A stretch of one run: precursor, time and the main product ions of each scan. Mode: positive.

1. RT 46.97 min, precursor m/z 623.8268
- 251.8842   5
- 273.8734   5
- 295.9195   5
- 341.7726   5
- 357.2440   5
- 363.9420   8
- 386.0453   7
- 503.0873   28
- 504.0442   5
- 571.3981   6
- 593.2168   5
- 604.8204   6
- 614.4765   21
- 615.2721   100

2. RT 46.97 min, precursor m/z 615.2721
- 177.1982   24
- 221.1517   26
- 229.7390   53
- 251.7349   29
- 273.7813   36
- 295.8672   29
- 341.7025   57
- 363.6557   28
- 480.9902   39
- 494.5998   31
- 502.8531   100
- 503.5023   47
- 571.0286   28
- 593.2107   56

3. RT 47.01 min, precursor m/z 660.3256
- 221.2008   4
- 251.8289   4
- 273.7556   4
- 277.2562   7
- 295.8885   4
- 378.0592   7
- 385.2555   4
- 399.7530   4
- 525.1494   20
- 526.1461   4
- 607.2663   5
- 629.2357   5
- 651.1671   100
- 652.2457   14

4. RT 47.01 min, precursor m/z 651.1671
- 177.0374   15
- 207.7535   18
- 221.1566   22
- 229.7596   19
- 251.7334   16
- 273.6958   28
- 295.7128   13
- 356.0169   25
- 377.6939   35
- 399.8949   12
- 516.4760   14
- 525.0375   100
- 606.9896   19
- 635.5667   13

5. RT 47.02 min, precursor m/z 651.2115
- 177.2238   16
- 221.2688   23
- 229.9556   16
- 251.8843   25
- 265.2463   14
- 333.8390   19
- 355.8033   27
- 377.9967   22
- 385.3069   19
- 399.6566   10
- 525.0735   100
- 607.1500   38
- 629.0687   14
- 635.6010   13

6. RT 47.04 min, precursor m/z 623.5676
- 177.0625   7
- 229.7939   7
- 251.8145   7
- 341.9833   9
- 363.7906   8
- 385.9899   9
- 407.6697   6
- 503.1722   33
- 571.1956   9
- 593.3604   10
- 605.2946   9
- 614.0648   17
- 615.1475   100
- 616.1508   8

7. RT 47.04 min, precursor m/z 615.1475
- 133.1771   22
- 221.2571   35
- 251.7532   20
- 273.7239   24
- 295.7077   20
- 319.9078   24
- 341.8493   29
- 357.3539   23
- 363.6673   34
- 481.0229   31
- 502.9907   100
- 571.1024   33
- 592.8953   24
- 593.6577   20

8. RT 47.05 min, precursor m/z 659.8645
- 221.1459   7
- 251.8109   7
- 356.0271   14
- 377.9688   11
- 385.2493   9
- 399.9779   9
- 421.9427   7
- 525.0997   40
- 526.1207   8
- 607.7545   7
- 629.2404   8
- 642.7062   7
- 651.0019   100
- 651.7365   52

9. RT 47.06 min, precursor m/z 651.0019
- 221.1559   13
- 251.7205   13
- 265.2032   9
- 273.7937   17
- 341.3333   12
- 356.0149   34
- 377.7810   9
- 385.3378   20
- 399.9312   14
- 516.5455   16
- 525.0838   100
- 606.7743   10
- 629.1565   10
- 635.6309   12

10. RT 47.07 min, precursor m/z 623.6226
- 273.8040   7
- 295.7096   6
- 363.9708   11
- 386.0598   6
- 407.6588   6
- 503.0957   31
- 504.0666   6
- 571.2788   9
- 605.0832   7
- 606.1057   7
- 613.1629   8
- 614.2019   22
- 615.1837   100
- 616.0947   6

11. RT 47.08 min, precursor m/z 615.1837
- 221.2354   27
- 229.7922   15
- 295.7122   14
- 309.2841   13
- 341.8222   26
- 356.9428   14
- 363.9768   19
- 385.8814   14
- 480.8393   20
- 481.4506   12
- 494.4959   19
- 503.0097   100
- 571.0378   17
- 593.1460   13

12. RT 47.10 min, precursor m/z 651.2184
- 177.1573   16
- 221.2422   26
- 229.8858   30
- 251.7803   45
- 273.8007   42
- 356.0497   52
- 377.6907   33
- 421.7773   20
- 516.3732   19
- 524.8600   100
- 525.6653   16
- 606.9644   19
- 629.1685   36
- 635.3538   31

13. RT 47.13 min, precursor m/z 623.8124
- 295.6743   7
- 341.9363   10
- 364.1472   7
- 368.3454   7
- 408.1585   7
- 503.1070   36
- 504.1076   9
- 571.1534   10
- 593.3564   9
- 605.2110   15
- 613.2349   14
- 614.0690   16
- 614.9670   100
- 615.6575   47

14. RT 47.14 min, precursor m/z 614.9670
- 133.1225   19
- 221.2517   26
- 229.8331   38
- 267.3013   16
- 273.8112   25
- 319.9475   29
- 341.7881   20
- 357.3963   18
- 363.9924   20
- 385.6734   17
- 481.1084   30
- 494.4409   24
- 503.1283   100
- 592.9653   25

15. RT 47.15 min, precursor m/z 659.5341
- 221.2229   6
- 251.7703   7
- 273.8025   8
- 341.3049   6
- 355.9879   9
- 378.0154   12
- 385.3276   6
- 399.8027   6
- 525.1346   40
- 526.0060   6
- 607.2448   12
- 629.2652   8
- 651.1633   100
- 652.2538   11

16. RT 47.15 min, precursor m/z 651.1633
- 221.1714   11
- 243.3066   12
- 251.7826   19
- 265.1123   12
- 356.0015   27
- 378.0584   18
- 385.3244   17
- 399.7726   14
- 516.6667   12
- 524.9882   100
- 526.1090   15
- 607.1337   28
- 629.0787   16
- 635.3283   12

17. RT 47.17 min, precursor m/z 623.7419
- 251.8201   8
- 273.9018   6
- 341.9889   6
- 364.0688   8
- 385.9488   7
- 503.1068   31
- 571.1989   7
- 603.4855   6
- 605.3427   10
- 606.4728   5
- 612.9063   8
- 614.0927   23
- 615.2216   100
- 616.3070   11

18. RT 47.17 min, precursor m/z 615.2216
- 177.2082   18
- 221.2396   29
- 265.2811   14
- 273.7214   21
- 313.3836   22
- 319.7653   14
- 341.7986   20
- 385.8582   16
- 480.7359   22
- 481.4772   15
- 494.6922   15
- 503.0719   100
- 570.8506   15
- 593.0592   35

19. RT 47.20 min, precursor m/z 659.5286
- 177.1491   6
- 229.8393   7
- 273.8862   9
- 295.7241   7
- 356.0040   8
- 377.8438   6
- 385.3203   6
- 399.9720   8
- 524.8588   24
- 525.6248   19
- 606.9672   8
- 629.0894   7
- 650.6241   14
- 651.3416   100

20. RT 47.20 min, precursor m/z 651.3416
- 221.2024   32
- 229.7818   27
- 265.1898   14
- 273.7204   31
- 309.3483   16
- 355.8604   31
- 377.7229   21
- 385.4687   21
- 399.9408   19
- 516.6090   25
- 524.9063   100
- 525.5587   23
- 607.1971   25
- 629.0963   31

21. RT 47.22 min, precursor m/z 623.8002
- 251.8887   5
- 363.9281   4
- 385.9633   5
- 503.1352   22
- 504.1127   4
- 571.2838   7
- 592.9344   4
- 603.5408   7
- 604.6693   8
- 605.6282   8
- 606.6677   6
- 613.1706   8
- 614.1556   17
- 615.2652   100

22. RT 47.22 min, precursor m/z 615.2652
- 177.1473   17
- 199.2146   21
- 221.2246   24
- 251.7912   22
- 265.1879   17
- 273.7994   28
- 339.9631   22
- 341.7115   23
- 357.2516   40
- 481.1597   48
- 494.4202   25
- 503.0780   100
- 571.3154   37
- 592.9357   20

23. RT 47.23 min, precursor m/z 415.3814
- 134.1663   9
- 175.1909   6
- 177.1882   100
- 221.2318   53
- 265.1413   29
- 283.2574   11
- 309.2292   31
- 310.3199   7
- 327.1985   57
- 328.1862   7
- 353.2266   7
- 371.2035   40
- 372.2575   11
- 397.1690   43

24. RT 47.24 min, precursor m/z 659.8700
- 177.1478   7
- 251.8374   7
- 341.2429   6
- 355.9899   11
- 377.8385   8
- 385.4248   7
- 400.0266   11
- 524.9100   23
- 525.6403   17
- 606.9826   7
- 607.7169   7
- 629.2614   12
- 651.0582   100
- 651.7244   48

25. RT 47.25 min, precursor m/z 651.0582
- 177.1900   15
- 207.8590   11
- 221.1378   15
- 251.7874   23
- 317.7840   12
- 333.8128   20
- 356.0129   33
- 377.8112   22
- 385.4182   9
- 400.0588   21
- 421.7429   15
- 516.4987   15
- 525.1541   100
- 607.0488   24

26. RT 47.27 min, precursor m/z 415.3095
- 89.1038   29
- 133.0985   100
- 134.0973   7
- 177.1052   64
- 178.1125   5
- 221.1493   44
- 239.1621   5
- 265.2519   25
- 283.3419   7
- 309.2555   30
- 327.3073   44
- 353.3563   8
- 371.3362   37
- 397.4129   23

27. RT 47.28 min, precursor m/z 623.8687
- 251.8496   9
- 363.7366   7
- 385.9846   8
- 502.9565   23
- 503.5617   10
- 571.2120   10
- 593.3409   8
- 604.2662   13
- 605.3220   16
- 606.7332   7
- 612.9299   15
- 613.8154   26
- 614.9615   100
- 615.7137   52

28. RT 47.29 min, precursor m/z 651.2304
- 177.2264   12
- 221.1272   19
- 251.7431   29
- 265.1235   15
- 333.9207   12
- 341.4091   17
- 355.9809   29
- 377.7220   22
- 385.3633   16
- 399.8403   14
- 421.9966   12
- 525.0837   100
- 607.1433   28
- 629.2562   14

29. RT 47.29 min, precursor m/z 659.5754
- 221.2015   6
- 251.8547   6
- 341.2962   6
- 355.8170   7
- 377.9601   10
- 385.1717   5
- 421.9735   7
- 525.1792   43
- 607.2607   9
- 629.2991   12
- 642.7405   5
- 650.1191   7
- 651.2101   100
- 652.2755   8

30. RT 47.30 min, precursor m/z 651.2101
- 221.1475   20
- 229.7576   13
- 243.2463   14
- 251.7856   21
- 273.8835   14
- 355.9638   33
- 377.8615   20
- 385.4089   30
- 399.9084   20
- 421.7995   15
- 525.0433   100
- 607.2101   21
- 629.0005   16
- 635.5322   13

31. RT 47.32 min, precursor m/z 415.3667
- 89.1159   25
- 133.1389   100
- 177.1275   65
- 221.1403   31
- 239.2477   3
- 265.1570   20
- 283.2458   7
- 309.1911   22
- 327.2557   38
- 328.2176   6
- 353.2006   6
- 371.3091   28
- 372.3709   4
- 397.2835   25

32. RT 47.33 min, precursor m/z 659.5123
- 221.2141   8
- 251.7446   12
- 355.7542   12
- 378.0051   19
- 385.2415   9
- 399.7273   10
- 525.1246   54
- 525.9468   10
- 606.8979   9
- 629.3116   12
- 642.7249   8
- 650.0956   12
- 650.9850   100
- 651.6855   51

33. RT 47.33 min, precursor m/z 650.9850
- 177.1628   14
- 221.2686   20
- 265.1619   14
- 309.2789   11
- 333.7874   10
- 355.9253   22
- 377.7809   23
- 385.2609   10
- 400.0661   13
- 516.6065   14
- 524.9831   100
- 606.9465   17
- 629.2094   28
- 635.4260   13

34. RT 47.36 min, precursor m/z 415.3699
- 89.0534   29
- 133.0806   100
- 134.0818   5
- 177.0970   62
- 178.2052   7
- 221.0854   37
- 265.1942   20
- 283.2944   9
- 309.2013   29
- 310.2052   5
- 327.2738   36
- 353.3277   6
- 372.4032   5
- 397.2863   23

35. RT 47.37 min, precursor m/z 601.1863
- 177.1504   19
- 221.1293   25
- 229.8420   30
- 251.7686   31
- 273.7467   21
- 295.7200   21
- 305.8607   21
- 327.8119   38
- 329.1782   24
- 349.9805   34
- 494.3817   20
- 502.8999   100
- 503.5379   45
- 557.1516   32

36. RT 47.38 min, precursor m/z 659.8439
- 221.2523   5
- 251.7604   6
- 295.8199   4
- 341.2690   5
- 355.9751   7
- 377.9729   5
- 385.2402   5
- 399.9152   6
- 525.1110   29
- 607.1424   9
- 629.3112   6
- 650.0573   11
- 651.1890   100
- 652.2947   10

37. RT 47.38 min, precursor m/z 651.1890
- 221.1828   17
- 229.8883   14
- 251.7812   20
- 273.8443   14
- 309.3377   9
- 333.7172   9
- 356.0104   27
- 377.9041   15
- 385.2766   11
- 516.5427   13
- 525.0200   100
- 607.1199   15
- 629.0825   21
- 635.3541   12

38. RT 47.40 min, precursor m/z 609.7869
- 251.8869   3
- 295.8527   3
- 327.9291   5
- 329.1741   3
- 349.7385   3
- 371.9934   5
- 502.8310   11
- 503.6043   12
- 557.2415   3
- 578.9984   4
- 591.4400   6
- 592.4971   3
- 601.1501   100
- 602.1817   10

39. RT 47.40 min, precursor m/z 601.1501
- 133.1294   11
- 221.2563   19
- 229.9119   14
- 251.7754   17
- 273.7474   11
- 305.9795   12
- 327.7359   22
- 329.2768   9
- 349.8656   28
- 371.8249   12
- 393.8490   11
- 503.0179   100
- 557.0042   22
- 579.0270   15

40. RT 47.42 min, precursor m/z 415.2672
- 89.1072   29
- 133.0768   100
- 134.1358   6
- 175.2254   5
- 177.1177   72
- 221.1262   36
- 239.2643   6
- 265.2025   22
- 283.2845   11
- 309.2059   25
- 327.2991   45
- 353.3292   10
- 371.3826   43
- 397.3221   30

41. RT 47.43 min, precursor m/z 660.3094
- 177.1873   3
- 221.2005   4
- 273.7505   4
- 295.8453   4
- 378.0247   6
- 385.2362   4
- 399.7184   4
- 524.8575   13
- 525.5673   13
- 607.2739   4
- 642.7208   4
- 650.1458   22
- 651.2288   100
- 652.2042   13

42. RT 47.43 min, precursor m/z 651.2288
- 221.2132   22
- 251.8148   22
- 265.2063   19
- 273.9518   20
- 378.0371   25
- 385.4002   15
- 399.9881   14
- 503.1317   14
- 516.4029   20
- 524.8076   100
- 525.6870   50
- 607.0224   28
- 628.7236   33
- 635.4799   19

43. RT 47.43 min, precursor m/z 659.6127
- 221.2245   6
- 251.7963   9
- 273.8371   10
- 295.6870   8
- 355.8263   7
- 377.9639   10
- 399.7152   6
- 525.1517   42
- 526.0378   6
- 606.9481   8
- 628.9365   6
- 650.1853   31
- 651.1680   100
- 652.3554   10

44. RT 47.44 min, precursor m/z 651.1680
- 221.1827   29
- 273.9219   17
- 295.8245   18
- 317.9127   18
- 333.7234   30
- 355.9352   31
- 377.8376   17
- 399.9123   22
- 516.3954   42
- 524.8268   100
- 525.5328   21
- 606.9434   24
- 628.1058   21
- 635.2269   17

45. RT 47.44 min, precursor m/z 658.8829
- 221.2539   13
- 251.7707   18
- 273.6949   14
- 295.7990   13
- 356.0305   19
- 377.6881   18
- 385.4521   13
- 399.9779   21
- 524.9120   56
- 525.6550   33
- 607.3012   17
- 628.8610   14
- 650.1873   42
- 651.1819   100

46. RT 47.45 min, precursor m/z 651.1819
- 221.2716   15
- 229.8310   20
- 273.8650   10
- 309.1465   10
- 341.3723   11
- 355.7805   11
- 378.1450   14
- 385.3319   11
- 399.9199   10
- 516.2214   14
- 525.0417   100
- 606.1387   16
- 607.1207   23
- 635.5308   17

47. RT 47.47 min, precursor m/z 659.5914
- 177.1776   8
- 221.1981   8
- 273.7760   12
- 355.9809   12
- 377.8403   9
- 385.4680   8
- 399.9799   12
- 524.8766   38
- 525.7104   26
- 607.2597   15
- 642.2234   8
- 650.2527   60
- 651.0873   100
- 651.7420   40

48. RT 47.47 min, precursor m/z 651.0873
- 177.1713   14
- 221.2238   24
- 265.2160   16
- 295.9074   13
- 333.8610   16
- 339.6567   10
- 341.2082   12
- 355.9574   13
- 377.7993   26
- 399.9373   13
- 525.0381   100
- 606.9825   24
- 629.1398   11
- 635.1354   14

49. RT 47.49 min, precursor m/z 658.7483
- 177.1699   13
- 229.7923   12
- 273.7739   19
- 341.4057   12
- 355.8826   26
- 378.0642   17
- 385.3916   15
- 399.7644   13
- 525.1204   100
- 607.2132   21
- 628.9210   20
- 642.7516   14
- 650.1616   69
- 651.1336   80

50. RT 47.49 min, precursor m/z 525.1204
- 133.1226   13
- 207.7629   21
- 221.2422   24
- 229.8004   32
- 250.8214   7
- 274.3184   6
- 295.8485   10
- 317.9696   7
- 326.3456   6
- 353.2140   10
- 458.8739   8
- 480.9056   13
- 502.9492   13
- 516.5379   100

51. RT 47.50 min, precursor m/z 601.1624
- 177.2091   10
- 221.1628   18
- 243.2872   8
- 251.7316   28
- 305.7538   24
- 327.8860   28
- 329.1872   15
- 349.7797   25
- 371.8983   15
- 393.7668   8
- 494.5271   19
- 503.0542   100
- 557.1041   17
- 579.1036   24

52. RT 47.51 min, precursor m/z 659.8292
- 177.2036   7
- 221.2183   8
- 251.8298   12
- 273.8071   9
- 295.8452   7
- 377.9839   14
- 399.9812   7
- 525.1165   51
- 526.0765   12
- 607.0045   11
- 629.0694   7
- 650.2574   81
- 651.0550   100
- 651.6967   47

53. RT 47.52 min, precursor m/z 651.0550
- 177.2130   12
- 273.8011   13
- 295.7351   14
- 354.8611   13
- 355.7877   18
- 377.9411   22
- 481.0439   11
- 516.3428   12
- 525.0741   100
- 607.1272   13
- 608.4925   10
- 628.1629   9
- 629.1189   19
- 635.4952   16

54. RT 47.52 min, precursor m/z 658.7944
- 177.1732   13
- 251.7338   14
- 265.2950   12
- 273.8430   16
- 355.9911   21
- 377.9803   14
- 385.4430   10
- 399.7112   13
- 525.1221   88
- 607.1304   21
- 629.1689   17
- 642.6976   9
- 650.2267   100
- 651.1934   75

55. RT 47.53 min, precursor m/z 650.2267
- 177.1516   13
- 221.1915   25
- 243.3056   16
- 251.7196   17
- 265.0696   11
- 309.3022   12
- 354.9300   16
- 449.7858   10
- 516.6721   15
- 524.9387   100
- 525.6521   17
- 596.9589   13
- 607.0919   11
- 628.1113   13

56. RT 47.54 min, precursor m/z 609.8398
- 229.8348   4
- 251.7537   5
- 273.8464   5
- 295.7599   5
- 327.7490   5
- 350.0307   8
- 371.7708   5
- 502.9294   18
- 557.2503   7
- 579.1531   4
- 591.3947   7
- 592.3995   7
- 600.9417   100
- 601.6479   64

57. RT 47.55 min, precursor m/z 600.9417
- 221.2224   29
- 229.7424   20
- 251.8156   24
- 285.2972   14
- 305.8231   18
- 327.7776   30
- 329.2032   17
- 349.8646   28
- 371.8858   20
- 494.4743   21
- 502.8554   100
- 503.6108   41
- 557.2259   27
- 579.1815   21

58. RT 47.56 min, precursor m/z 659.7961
- 221.1446   6
- 273.8685   11
- 317.8476   5
- 355.7219   6
- 378.0315   6
- 399.9843   6
- 516.7422   6
- 525.1697   50
- 526.1428   8
- 607.2181   10
- 629.2022   8
- 650.1647   99
- 651.2325   100
- 652.2258   11

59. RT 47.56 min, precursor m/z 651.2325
- 177.1890   7
- 221.2669   22
- 273.7242   15
- 333.9269   9
- 341.2812   7
- 355.7730   11
- 376.8877   10
- 377.6592   9
- 399.0587   7
- 525.0262   100
- 526.0547   12
- 606.3238   14
- 629.1110   10
- 635.5457   8

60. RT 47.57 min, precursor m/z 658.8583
- 177.1797   12
- 221.2282   16
- 229.7587   17
- 251.8755   16
- 295.8284   14
- 355.6588   12
- 377.9154   19
- 385.2540   12
- 525.1113   100
- 606.8068   15
- 629.2022   18
- 649.9920   98
- 650.8345   100
- 651.7688   15

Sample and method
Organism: Halalkaliarchaeum desulfuricum
Mass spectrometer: LTQ XL
Run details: setting: hypersaline lake isolate; material: archaeal biomass lipid extract
Study: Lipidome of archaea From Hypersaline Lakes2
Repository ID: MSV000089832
